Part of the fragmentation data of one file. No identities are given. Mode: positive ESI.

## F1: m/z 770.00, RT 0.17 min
strong (>30%): 440.9988 440.0132 752.0981 726.0950
medium (5-30%): 672.1438 669.0830 651.0674 623.0736 708.0930 655.0475 753.1168
weak (<5%): 639.0287 654.0948 627.0392 734.0709 596.0216 725.1248 555.9911 442.0177 657.0530 650.0662 622.0786 668.0664 642.0716 541.9764 624.0498 526.0266 568.0143

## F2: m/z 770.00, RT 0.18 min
strong (>30%): 440.9969 440.0100 752.0940 726.0902
medium (5-30%): 672.1405 669.0798 651.0647 623.0717 708.0923 655.0441 753.1082
weak (<5%): 639.0226 654.0896 734.0690 627.0114 596.0181 725.0999 555.9899 442.0196 657.0479 668.0674 622.0725 650.0629 642.0706 541.9750 624.0478 526.0238 568.0100

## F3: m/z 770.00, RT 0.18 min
strong (>30%): 440.9996 440.0112 752.0973 726.0945
medium (5-30%): 672.1445 669.0841 651.0677 623.0735 708.0966 655.0455 753.1134
weak (<5%): 639.0283 734.0608 654.0933 627.0135 596.0176 725.1046 442.0165 555.9940 657.0431 668.0692 650.0673 622.0782 642.0778 541.9736 624.0500 526.0200 653.0126

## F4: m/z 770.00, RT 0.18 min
strong (>30%): 440.9982 440.0100 752.0928 726.0905
medium (5-30%): 672.1417 669.0773 651.0662 623.0698 708.0925 655.0420 753.1074
weak (<5%): 639.0245 734.0592 654.0920 627.0273 596.0121 725.0995 442.0143 555.9919 657.0369 668.0670 650.0665 642.0714 622.0791 541.9692 624.0470 526.0228 653.0110

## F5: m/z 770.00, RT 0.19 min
strong (>30%): 440.9991 440.0115 752.0968 726.0651
medium (5-30%): 672.1451 669.0809 651.0691 623.0721 708.1007 655.0439 753.1108
weak (<5%): 639.0297 734.0634 627.0300 654.0947 596.0140 726.7272 725.0881 442.0150 555.9948 657.0392 668.0724 650.0703 642.0729 622.0802 541.9662 624.0493 526.0239

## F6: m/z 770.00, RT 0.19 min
strong (>30%): 441.0010 440.0117 752.1022 726.0696
medium (5-30%): 672.1493 669.0879 651.0735 623.0763 708.1042 655.0472 753.0815
weak (<5%): 639.0325 627.0327 654.0986 734.0685 596.0209 725.1196 726.7234 442.0156 555.9987 657.0413 668.0757 650.0764 642.0721 622.0803 541.9701 624.0573 637.0504

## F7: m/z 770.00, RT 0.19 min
strong (>30%): 440.9987 440.0099 752.0984 726.0665
medium (5-30%): 672.1477 669.0864 651.0702 623.0754 708.0996 655.0439 753.0818
weak (<5%): 639.0270 627.0281 734.0662 654.1014 596.0280 725.1152 726.7285 442.0154 555.9971 657.0365 668.0722 650.0697 622.0782 642.0686 541.9670 624.0536 637.0461

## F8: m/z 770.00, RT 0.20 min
strong (>30%): 440.9999 440.0123 752.1044 726.0707
medium (5-30%): 672.1509 669.0909 651.0725 623.0781 708.1067 655.0498 753.1259
weak (<5%): 639.0351 654.1066 627.0344 734.0660 596.0322 725.1193 726.7169 442.0153 556.0054 657.0396 668.0748 650.0823 642.0717 622.0771 624.0573 541.9796 526.0217

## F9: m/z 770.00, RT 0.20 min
strong (>30%): 440.9993 440.0084 752.1018 726.0676
medium (5-30%): 672.1477 669.0862 651.0707 623.0767 708.1029 655.0459 753.0820
weak (<5%): 639.0365 627.0320 654.1068 734.0626 596.0308 725.1158 726.7231 442.0143 657.0402 556.0000 668.0714 650.0779 642.0686 622.0715 624.0540 541.9717 526.0243

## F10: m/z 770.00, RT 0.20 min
strong (>30%): 441.0024 440.0124 752.1079 726.0726
medium (5-30%): 672.1519 669.0919 651.0750 623.0798 708.1088 655.0500 753.0854
weak (<5%): 639.0425 627.0345 654.1119 734.0707 596.0321 726.7216 725.1201 442.0132 657.0455 556.0029 668.0783 642.0938 650.0823 622.0757 541.9788 624.0583 526.0238

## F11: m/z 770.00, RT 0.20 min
strong (>30%): 441.0027 440.0136 752.1080 726.0729
medium (5-30%): 672.1527 669.0919 651.0760 623.0801 708.1100 655.0486 753.0841
weak (<5%): 639.0447 654.1086 627.0352 734.0707 596.0288 726.7239 725.1226 442.0123 657.0460 556.0049 668.0831 650.0811 642.0854 622.0740 541.9816 624.0589 526.0245

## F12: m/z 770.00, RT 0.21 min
strong (>30%): 441.0062 440.0201 752.1115 726.0768
medium (5-30%): 672.1559 669.0959 651.0812 623.0817 708.1160 655.0532 753.0881
weak (<5%): 639.0468 654.1083 734.0751 627.0240 726.7316 596.0280 725.1083 442.0145 657.0505 556.0042 668.0914 650.0859 642.0914 622.0806 624.0667 541.9834 526.0276

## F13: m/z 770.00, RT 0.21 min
strong (>30%): 441.0063 440.0188 752.1105 726.0771
medium (5-30%): 672.1536 669.0947 651.0848 623.0795 708.1127 655.0535 753.0875
weak (<5%): 639.0443 654.1093 627.0374 734.0735 596.0294 726.7273 725.1074 442.0151 657.0490 556.0015 668.0891 622.0752 650.0833 642.1000 541.9794 624.0698 526.0239

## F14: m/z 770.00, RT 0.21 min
strong (>30%): 441.0067 440.0179 752.1072 726.0762
medium (5-30%): 672.1536 669.0936 651.0836 623.0782 708.1090 655.0513 753.0858
weak (<5%): 639.0409 654.1050 627.0374 734.0669 726.7242 596.0272 442.0126 725.1075 657.0502 556.0123 668.0901 650.0894 622.0746 642.0927 624.0676 541.9812 526.0231

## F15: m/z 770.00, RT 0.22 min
strong (>30%): 441.0029 440.0127 752.1052 726.0735
medium (5-30%): 672.1495 669.0892 651.0806 623.0750 708.1025 655.0464
weak (<5%): 753.0846 639.0356 654.1060 734.0660 627.0231 596.0265 726.7245 725.1049 657.0456 442.0144 556.0092 668.0838 650.0841 622.0721 642.0970 624.0653 541.9803 526.0250

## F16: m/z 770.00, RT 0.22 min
strong (>30%): 441.0049 440.0139 752.1089 726.0770
medium (5-30%): 672.1530 669.0922 651.0804 623.0774 708.1029 655.0497 753.1349
weak (<5%): 639.0388 654.1073 627.0585 734.0693 726.7197 596.0305 442.0165 725.1046 657.0493 556.0050 622.0770 650.0909 668.0843 642.0919 541.9799 624.0657 526.0232

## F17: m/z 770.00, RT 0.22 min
strong (>30%): 441.0067 440.0154 752.1106 726.0812
medium (5-30%): 672.1558 669.0964 651.0836 623.0786 708.1086 655.0543 753.0901
weak (<5%): 639.0404 627.0596 654.1093 734.0726 726.7246 596.0364 725.1244 442.0194 657.0507 556.0096 668.0840 622.0795 650.0886 642.0890 624.0593 541.9803 526.0258

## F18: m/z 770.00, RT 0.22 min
strong (>30%): 441.0063 440.0151 752.1119 726.0815
medium (5-30%): 672.1564 669.0967 651.0848 623.0826 708.1050 655.0544 753.0900
weak (<5%): 639.0406 627.0660 654.1091 734.0732 726.7239 596.0331 725.1292 442.0166 657.0530 556.0093 668.0841 650.0884 622.0781 642.0854 624.0599 541.9802 526.0240

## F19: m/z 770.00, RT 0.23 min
strong (>30%): 441.0047 440.0153 752.1104 726.0796
medium (5-30%): 672.1543 669.0919 651.0823 623.0789 708.1072 655.0550
weak (<5%): 753.0858 639.0380 627.0640 654.1066 734.0736 596.0289 726.7151 725.1232 442.0138 657.0505 556.0099 668.0860 650.0845 622.0753 642.0889 624.0578 541.9852 526.0201

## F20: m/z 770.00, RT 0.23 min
strong (>30%): 441.0026 440.0143 752.1085 726.0764
medium (5-30%): 672.1532 669.0891 651.0823 623.0778 708.1060 655.0555 753.0852
weak (<5%): 639.0336 627.0620 654.1095 734.0731 596.0305 726.7166 725.1066 442.0121 657.0493 556.0070 668.0864 650.0865 622.0770 642.0849 624.0549 541.9772 637.0590

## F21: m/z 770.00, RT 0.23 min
strong (>30%): 441.0012 752.1075 440.0170 726.0753
medium (5-30%): 672.1522 669.0884 651.0828 623.0778 708.1008 655.0544
weak (<5%): 753.0842 639.0342 627.0548 654.1111 596.0317 734.0725 726.7245 725.1046 442.0125 657.0498 556.0035 668.0865 650.0812 622.0753 642.0836 439.3275 624.0520 541.9777

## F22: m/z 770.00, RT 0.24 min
strong (>30%): 440.9991 752.1051 440.0152 726.0732
medium (5-30%): 672.1510 669.0854 651.0751 623.0743 708.0990 655.0543 753.0823
weak (<5%): 639.0327 627.0510 654.1072 596.0320 734.0698 726.7205 725.0999 657.0410 442.0111 556.0031 650.0807 668.0815 622.0721 642.0763 439.3355 624.0509 541.9769

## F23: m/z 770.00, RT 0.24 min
strong (>30%): 440.9980 752.1024 440.0126 726.0709
medium (5-30%): 672.1484 669.0847 651.0510 623.0753 708.0991 655.0540 753.0808
weak (<5%): 639.0308 627.0468 654.1051 596.0287 734.0665 726.7153 725.1003 657.0393 442.0096 556.0013 668.0830 650.0804 622.0703 642.0822 541.9778 624.0480 526.0226

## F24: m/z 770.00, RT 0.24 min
strong (>30%): 440.9955 752.0981 440.0110 726.0676
medium (5-30%): 672.1450 669.0812 651.0486 623.0734 708.1017 655.0490
weak (<5%): 753.0776 639.0302 627.0391 654.1049 596.0240 734.0629 726.7169 725.0991 657.0333 442.0073 555.9971 668.0769 650.0803 622.0695 642.0688 541.9743 624.0420 526.0210

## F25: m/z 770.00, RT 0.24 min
strong (>30%): 440.9987 752.1014 440.0136 726.0720
medium (5-30%): 672.1501 669.0842 651.0786 623.0773 708.1058 655.0513 753.1167
weak (<5%): 639.0353 627.0449 654.0952 596.0253 734.0702 726.7238 725.1031 657.0369 442.0127 555.9995 668.0790 650.0837 622.0739 642.0714 541.9773 624.0526 735.0778

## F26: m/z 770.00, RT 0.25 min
strong (>30%): 440.9960 752.0961 440.0103 726.0688
medium (5-30%): 672.1450 669.0817 651.0693 623.0726 708.1008 655.0474
weak (<5%): 753.0760 639.0294 627.0410 654.0900 596.0241 734.0704 726.7218 725.1042 657.0361 442.0129 555.9985 668.0776 622.0691 650.0793 642.0706 541.9789 624.0535 735.0779

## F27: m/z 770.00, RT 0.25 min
strong (>30%): 440.9961 752.0945 440.0126 726.0677
medium (5-30%): 672.1438 669.0822 651.0693 623.0728 708.1002 655.0455
weak (<5%): 753.0751 639.0253 627.0438 654.0848 596.0209 734.0734 726.7214 725.1022 657.0364 442.0163 555.9940 642.0711 668.0767 622.0648 650.0788 541.9767 624.0560 735.0760

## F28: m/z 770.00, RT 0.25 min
strong (>30%): 440.9958 752.0917 440.0132 726.0668
medium (5-30%): 672.1417 669.0813 651.0656 623.0718 708.0983 655.0432 753.1038
weak (<5%): 639.0232 627.0374 596.0203 734.0704 654.0806 725.1019 726.6904 657.0332 442.0131 555.9889 642.0677 622.0641 668.0726 650.0762 624.0511 541.9717 735.0725

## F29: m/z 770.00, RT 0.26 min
strong (>30%): 440.9998 440.0141 752.0983 726.0728
medium (5-30%): 672.1460 669.0850 651.0715 623.0773 708.0979 655.0507 753.1104
weak (<5%): 639.0321 627.0448 654.0986 734.0789 596.0257 726.6943 725.1058 657.0427 442.0148 555.9946 642.0721 622.0695 668.0795 650.0810 624.0540 735.0751 541.9718

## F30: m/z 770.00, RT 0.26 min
strong (>30%): 440.9985 440.0131 752.0959 726.0702
medium (5-30%): 672.1443 669.0822 651.0709 623.0756 708.0980 655.0450 753.1069
weak (<5%): 639.0314 627.0402 654.0845 596.0229 734.0836 726.6945 725.1023 657.0394 442.0117 555.9977 642.0699 622.0732 668.0786 650.0740 624.0535 735.0823 541.9718

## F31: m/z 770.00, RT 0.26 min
strong (>30%): 441.0033 440.0197 752.1035 726.0770
medium (5-30%): 672.1528 669.0896 651.0771 623.0814 708.1049 655.0550 753.1072
weak (<5%): 639.0394 627.0496 654.0984 734.0907 596.0304 726.7239 725.1085 442.0192 657.0455 556.0028 642.0728 650.0800 668.0804 622.0758 439.3339 624.0590 541.9829

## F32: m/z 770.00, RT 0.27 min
strong (>30%): 441.0103 440.0263 752.1093 726.0806
medium (5-30%): 672.1628 669.0940 651.0863 623.0858 708.1134 655.0612 753.0878
weak (<5%): 639.0444 627.0532 654.1082 596.0377 726.7220 734.1044 725.1147 442.0215 657.0512 556.0101 642.0762 650.0895 622.0808 668.0862 624.0629 439.3217 541.9902

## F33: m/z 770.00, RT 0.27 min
strong (>30%): 441.0082 440.0243 752.1064 726.0769
medium (5-30%): 672.1600 669.0918 651.0804 623.0826 708.1121 655.0585 753.0863
weak (<5%): 639.0406 654.1005 596.0336 627.0492 726.7328 734.1031 725.1122 442.0192 657.0499 556.0111 650.0844 642.0751 668.0804 622.0762 439.3255 624.0554 541.9998

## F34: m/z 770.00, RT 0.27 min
strong (>30%): 441.0096 440.0219 752.1047 726.0760
medium (5-30%): 672.1561 669.0914 651.0803 623.0826 708.1118 655.0584 753.1123
weak (<5%): 639.0402 654.1066 627.0493 596.0332 734.0916 726.7333 725.1139 442.0192 657.0483 556.0144 650.0827 668.0824 622.0756 642.0735 624.0573 541.9927 526.0242

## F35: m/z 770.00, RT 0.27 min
strong (>30%): 441.0054 440.0171 752.1016 726.0741
medium (5-30%): 672.1527 669.0885 651.0812 623.0786 708.1117 655.0577 753.2008
weak (<5%): 639.0353 627.0428 654.1044 596.0315 734.0989 726.7296 725.1082 442.0202 657.0480 556.0165 650.0793 668.0828 642.0679 622.0765 624.0593 541.9865 526.0162

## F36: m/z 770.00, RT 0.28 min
strong (>30%): 441.0080 440.0250 752.1033 726.0757
medium (5-30%): 672.1613 669.0891 651.0839 623.0826 708.1127 655.0593 753.2008
weak (<5%): 639.0375 627.0485 734.0969 654.1042 596.0326 726.7294 442.0163 725.1121 657.0485 556.0182 650.0861 668.0846 622.0763 642.0689 624.0629 439.3174 541.9813

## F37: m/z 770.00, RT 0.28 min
strong (>30%): 441.0092 440.0247 752.1083 726.0796
medium (5-30%): 672.1595 669.0948 651.0897 623.0850 708.1191 655.0646 753.2050
weak (<5%): 639.0466 627.0520 734.1002 654.1042 726.7307 596.0360 442.0195 725.1150 657.0535 556.0244 668.0924 650.0904 622.0796 642.0796 624.0655 439.3021 541.9867

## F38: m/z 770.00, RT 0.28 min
strong (>30%): 441.0093 440.0249 752.1084 726.1075
medium (5-30%): 672.1580 669.0939 651.0877 623.0851 708.1189 655.0620 753.2057
weak (<5%): 639.0421 627.0511 734.1017 654.0928 596.0380 442.0185 725.1093 657.0536 556.0269 668.0919 650.0907 622.0781 642.0770 624.0642 439.2950 541.9863 526.0242

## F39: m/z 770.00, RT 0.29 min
strong (>30%): 441.0136 440.0281 752.1180 726.1154
medium (5-30%): 672.1630 669.1006 651.0662 623.0892 708.1270 655.0701
weak (<5%): 753.2405 639.0438 627.0563 654.1149 734.1041 596.0383 442.0186 556.0359 725.1146 657.0565 668.0992 650.0934 622.0846 642.0825 624.0655 541.9934 439.2882 526.0281

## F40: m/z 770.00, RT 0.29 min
strong (>30%): 441.0147 440.0281 752.1143 726.1150
medium (5-30%): 672.1622 669.1014 651.0648 623.0898 708.1256 655.0700 753.1211
weak (<5%): 639.0474 627.0576 654.1116 734.1044 596.0457 442.0190 556.0311 725.1138 657.0378 668.1007 622.0828 650.0934 642.0801 624.0637 541.9922 439.2904 637.0801

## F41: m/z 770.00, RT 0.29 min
strong (>30%): 441.0168 440.0294 752.1221 726.0851
medium (5-30%): 672.1653 669.1112 651.0662 623.0936 708.1293 655.0728
weak (<5%): 753.1544 639.0491 627.0574 596.0455 654.1147 726.7269 734.1064 442.0218 556.0330 725.1207 657.0540 668.1076 622.0858 642.0901 650.0970 624.0654 637.0825 439.2844

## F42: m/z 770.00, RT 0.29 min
strong (>30%): 441.0142 440.0297 752.1208 726.0829
medium (5-30%): 672.1617 669.0757 651.0654 623.0916 708.1271 655.0709
weak (<5%): 753.1526 639.0458 627.0583 654.1064 596.0453 726.7251 734.1025 442.0210 725.1167 556.0287 657.0391 668.1063 622.0830 642.0905 650.0921 624.0668 637.0806 439.2827

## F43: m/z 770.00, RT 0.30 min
strong (>30%): 441.0131 440.0274 752.1140 726.0833
medium (5-30%): 672.1613 669.1050 651.0907 623.0896 708.1241 655.0714 753.1201
weak (<5%): 639.0463 627.0560 654.1060 596.0382 734.0983 726.7228 442.0201 556.0310 725.1167 657.0748 668.1006 622.0833 642.0917 650.0869 624.0642 637.0750 526.0300

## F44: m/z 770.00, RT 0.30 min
strong (>30%): 441.0109 440.0244 752.1105 726.0795
medium (5-30%): 672.1572 669.0977 651.0857 623.0867 708.1213 655.0670 753.1180
weak (<5%): 639.0417 627.0553 654.1047 596.0348 734.0950 726.7255 442.0216 556.0251 725.1141 657.0687 668.1000 650.0854 622.0784 642.0905 624.0580 637.0673 526.0221

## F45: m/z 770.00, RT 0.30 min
strong (>30%): 441.0081 440.0215 752.1042 726.1017
medium (5-30%): 672.1519 669.0977 651.0782 623.0818 708.1150 655.0610 753.1144
weak (<5%): 639.0404 627.0493 654.0984 596.0283 734.0885 442.0217 556.0200 725.1115 657.0651 668.0925 622.0724 650.0783 642.0876 624.0526 637.0610 541.9850 526.0181

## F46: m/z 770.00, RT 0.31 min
strong (>30%): 441.0032 440.0147 752.1000 726.0693
medium (5-30%): 672.1493 669.0958 651.0507 623.0791 708.1139 655.0558 753.1143
weak (<5%): 639.0384 627.0443 654.0935 596.0262 734.0775 726.7118 442.0177 556.0126 657.0743 725.1061 668.0868 650.0686 622.0714 642.0827 624.0511 541.9690 637.0623

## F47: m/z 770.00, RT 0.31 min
strong (>30%): 441.0047 440.0167 752.1011 726.0702
medium (5-30%): 672.1511 669.0968 651.0525 623.0798 708.1122 655.0568 753.1132
weak (<5%): 639.0433 627.0470 654.0944 596.0264 734.0786 442.0178 726.7090 725.1044 657.0586 556.0158 668.0878 642.0802 622.0715 650.0697 541.9713 624.0532 637.0659

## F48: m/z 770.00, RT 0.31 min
strong (>30%): 441.0037 440.0186 752.1013 726.0713
medium (5-30%): 672.1499 669.0974 651.0765 623.0798 708.1108 655.0557
weak (<5%): 753.0809 639.0457 627.0443 654.0942 734.0776 596.0236 726.7113 442.0165 725.1042 657.0552 556.0148 668.0869 622.0676 650.0756 642.0807 439.3383 541.9708 624.0576

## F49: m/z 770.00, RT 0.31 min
strong (>30%): 441.0034 752.1019 440.0197 726.0709
medium (5-30%): 672.1503 669.0956 651.0773 623.0778 708.1134 655.0521
weak (<5%): 753.0834 639.0485 627.0422 654.0856 734.0770 596.0247 726.7034 442.0169 556.0148 725.1017 657.0519 668.0861 642.0820 650.0714 622.0704 439.3306 541.9700 624.0507

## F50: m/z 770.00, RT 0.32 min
strong (>30%): 441.0046 752.1042 440.0191 726.0736
medium (5-30%): 672.1523 669.0968 651.0531 623.0800 708.1134 655.0574
weak (<5%): 753.0845 639.0493 627.0415 654.0962 734.0803 596.0264 726.7181 725.1038 556.0139 442.0172 657.0516 668.0865 642.0836 622.0717 650.0760 541.9684 439.3357 624.0445

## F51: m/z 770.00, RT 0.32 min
strong (>30%): 441.0042 752.1001 440.0181 726.0701
medium (5-30%): 672.1522 669.0936 651.0780 623.0764 708.1069 655.0543
weak (<5%): 753.0814 639.0460 627.0392 654.0894 734.0796 596.0269 726.7072 725.1022 442.0178 556.0125 657.0475 668.0867 642.0765 650.0706 622.0687 439.3352 541.9645 624.0398

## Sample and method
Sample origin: Xenorhabdus nematophila
MS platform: LTQ Velos
Study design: Siderophores (desferrioxamines) were collected from Xenorhabdus nematophila and analysed by LC-MS/MS for molecular networking. The runs appear to be HPLC fractions of culture extracts, with no defined treatment groups.
This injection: method: LTQ Velos LC-MS/MS
Study: desferrioxamine Xenorhabdus
Tags: Xenorhabdus, Siderorophore, Desferrioxamine
